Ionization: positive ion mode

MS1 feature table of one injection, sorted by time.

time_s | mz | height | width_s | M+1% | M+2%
92 | 673.191 | 5.3e1 | 5 | - | -
92 | 248.044 | 2.9e1 | 4 | - | -
92 | 263.966 | 2.2e1 | 4 | - | -
92 | 287.986 | 2.0e1 | 5 | - | -
92 | 364.073 | 1.2e1 | 8 | - | -
93 | 187.119 | 1.7e1 | 5 | - | -
93 | 674.186 | 2.3e1 | 4 | - | -
93 | 568.140 | 1.6e1 | 4 | - | -
93 | 293.588 | 1.1e1 | 5 | - | -
94 | 175.116 | 1.5e1 | 4 | - | -
94 | 102.092 | 1.5e1 | 13 | - | -
94 | 141.964 | 5.2e1 | 5 | - | -
94 | 348.075 | 2.2e1 | 5 | - | -
95 | 128.960 | 1.7e1 | 8 | - | -
96 | 116.074 | 9.1e0 | 7 | - | -
96 | 185.956 | 1.2e1 | 5 | - | -
96 | 127.042 | 1.0e1 | 3 | - | -
97 | 276.002 | 1.8e1 | 6 | - | -
98 | 186.959 | 1.1e1 | 3 | - | -
98 | 130.054 | 5.5e1 | 17 | 18 | -
99 | 102.061 | 8.1e0 | 5 | - | -
99 | 121.067 | 1.2e1 | 5 | - | -
99 | 145.936 | 9.1e0 | 2 | - | -
100 | 396.050 | 1.2e1 | 4 | - | -
100 | 189.041 | 9.0e0 | 5 | - | -
101 | 127.043 | 1.6e1 | 5 | - | -
101 | 183.090 | 1.2e1 | 3 | - | -
101 | 117.938 | 8.9e0 | 4 | - | -
102 | 102.096 | 1.5e1 | 3 | - | -
102 | 139.014 | 1.2e1 | 4 | - | -
102 | 170.084 | 1.2e1 | 8 | - | -
103 | 129.018 | 8.1e0 | 9 | - | -
104 | 130.057 | 2.7e1 | 4 | - | -
105 | 166.062 | 1.9e1 | 7 | - | -
106 | 143.036 | 1.1e1 | 5 | - | -
107 | 281.068 | 9.1e0 | 5 | - | -
107 | 158.967 | 2.2e1 | 5 | - | -
108 | 121.071 | 2.0e1 | 5 | - | -
109 | 696.095 | 3.5e1 | 3 | - | -
109 | 155.004 | 1.8e1 | 5 | - | -
109 | 290.572 | 1.7e1 | 4 | - | -
109 | 130.057 | 5.0e1 | 7 | - | -
109 | 313.583 | 2.0e1 | 2 | - | -
110 | 141.963 | 5.4e1 | 4 | - | -
110 | 102.097 | 1.8e1 | 5 | - | -
110 | 128.960 | 1.6e1 | 5 | - | -
110 | 323.602 | 1.6e1 | 3 | - | -
110 | 119.056 | 1.9e1 | 2 | - | -
111 | 104.109 | 1.7e1 | 6 | - | -
112 | 408.006 | 5.7e1 | 4 | - | -
113 | 524.207 | 4.5e1 | 5 | - | -
113 | 119.053 | 4.1e1 | 4 | - | -
113 | 189.964 | 2.6e1 | 4 | - | -
113 | 205.124 | 2.3e1 | 4 | - | -
113 | 484.122 | 4.2e1 | 4 | - | -
113 | 615.174 | 3.3e1 | 3 | - | -
113 | 113.969 | 2.8e1 | 8 | - | -
113 | 666.074 | 1.8e1 | 3 | - | -
114 | 219.142 | 4.6e1 | 4 | - | -
114 | 213.986 | 2.2e1 | 6 | - | -
114 | 232.006 | 1.5e1 | 5 | - | -
114 | 643.194 | 1.5e1 | 2 | - | -
114 | 102.030 | 1.3e1 | 4 | - | -
115 | 233.156 | 3.1e1 | 4 | - | -
115 | 205.041 | 2.4e1 | 7 | - | -
115 | 290.137 | 2.1e1 | 4 | - | -
115 | 189.130 | 2.7e1 | 5 | - | -
116 | 169.018 | 4.2e1 | 4 | - | -
118 | 348.084 | 4.9e1 | 4 | - | -
118 | 411.015 | 1.3e1 | 4 | - | -
119 | 241.166 | 5.1e1 | 9 | - | -
119 | 260.172 | 4.9e1 | 4 | - | -
119 | 121.070 | 3.3e1 | 4 | - | -
119 | 141.967 | 4.7e1 | 6 | - | -
119 | 158.972 | 2.0e1 | 6 | - | -
119 | 230.165 | 8.1e0 | 6 | - | -
120 | 237.100 | 1.5e1 | 4 | - | -
120 | 102.097 | 1.4e1 | 4 | - | -
122 | 130.970 | 1.1e1 | 3 | - | -
122 | 116.076 | 2.2e1 | 6 | - | -
123 | 447.215 | 2.7e1 | 3 | - | -
123 | 385.273 | 2.3e1 | 3 | - | -
123 | 288.202 | 2.2e1 | 5 | - | -
123 | 122.030 | 8.1e0 | 5 | - | -
124 | 186.079 | 1.7e1 | 5 | - | -
124 | 130.972 | 2.3e1 | 9 | - | -
124 | 435.234 | 1.1e1 | 3 | - | -
125 | 114.977 | 1.2e1 | 4 | - | -
126 | 155.008 | 1.9e1 | 3 | - | -
126 | 348.083 | 1.4e1 | 4 | - | -
126 | 148.065 | 9.1e0 | 3 | - | -
127 | 123.049 | 9.1e0 | 4 | - | -
128 | 166.088 | 8.4e0 | 6 | - | -
128 | 128.955 | 2.0e1 | 4 | - | -
129 | 102.096 | 2.1e1 | 6 | - | -
129 | 113.970 | 4.7e1 | 22 | - | -
129 | 158.967 | 4.2e1 | 22 | - | -
129 | 422.122 | 3.4e1 | 3 | - | -
130 | 333.187 | 1.1e1 | 4 | - | -
130 | 143.040 | 1.5e1 | 3 | - | -
